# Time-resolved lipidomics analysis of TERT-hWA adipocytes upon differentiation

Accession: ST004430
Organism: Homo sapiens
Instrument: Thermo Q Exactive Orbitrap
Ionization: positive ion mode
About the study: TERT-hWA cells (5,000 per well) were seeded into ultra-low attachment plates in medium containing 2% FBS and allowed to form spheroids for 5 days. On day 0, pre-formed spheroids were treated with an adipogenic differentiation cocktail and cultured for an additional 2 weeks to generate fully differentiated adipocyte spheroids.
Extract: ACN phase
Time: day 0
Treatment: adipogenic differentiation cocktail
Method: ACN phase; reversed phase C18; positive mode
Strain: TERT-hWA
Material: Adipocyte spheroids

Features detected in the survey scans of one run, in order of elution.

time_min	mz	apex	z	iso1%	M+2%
3.40	527.3867	8.2e4	-	-	-
3.40	755.3432	7.4e4	-	-	-
3.40	649.3481	5.9e4	-	-	-
3.40	329.3609	3.6e4	-	-	-
3.40	462.1470	3.6e4	-	-	-
3.40	323.1901	2.8e4	-	-	-
3.40	314.2324	2.7e4	-	-	-
3.40	390.2491	2.7e4	-	-	-
3.40	340.2118	2.7e4	-	-	-
3.40	273.2211	2.6e4	-	-	-
3.44	483.4090	1.4e5	-	-	-
3.44	311.2558	1.1e5	-	-	-
3.44	432.3691	5.3e4	-	-	-
3.44	409.2928	4.1e4	-	-	-
3.44	370.1290	4.1e4	-	-	-
3.44	352.2333	3.4e4	-	-	-
3.44	427.2457	3.3e4	-	-	-
3.44	430.2654	3.1e4	-	-	-
3.44	356.3159	3.1e4	-	-	-
3.44	373.0697	2.9e4	-	-	-
3.44	620.7759	2.5e4	-	-	-
3.44	260.1495	2.3e4	-	-	-
3.49	418.3165	5.2e4	-	-	-
3.49	385.1540	3.7e4	-	-	-
3.49	406.2443	2.4e4	-	-	-
3.49	443.3349	2.3e4	-	-	-
3.53	472.3635	1.0e5	-	-	-
3.53	401.2690	8.8e4	-	-	-
3.53	448.3634	7.9e4	-	-	-
3.53	466.4108	4.7e4	-	-	-
3.53	285.0637	3.1e4	-	-	-
3.53	354.3007	2.2e4	-	-	-
3.58	328.3575	1.5e5	-	-	-
3.58	536.1659	6.3e4	-	-	-
3.58	618.3622	5.7e4	-	-	-
3.58	377.3263	5.5e4	-	-	-
3.58	374.8393	4.4e4	-	-	-
3.58	498.8273	3.8e4	-	-	-
3.58	286.3104	2.8e4	-	-	-
3.58	303.2318	2.5e4	-	-	-
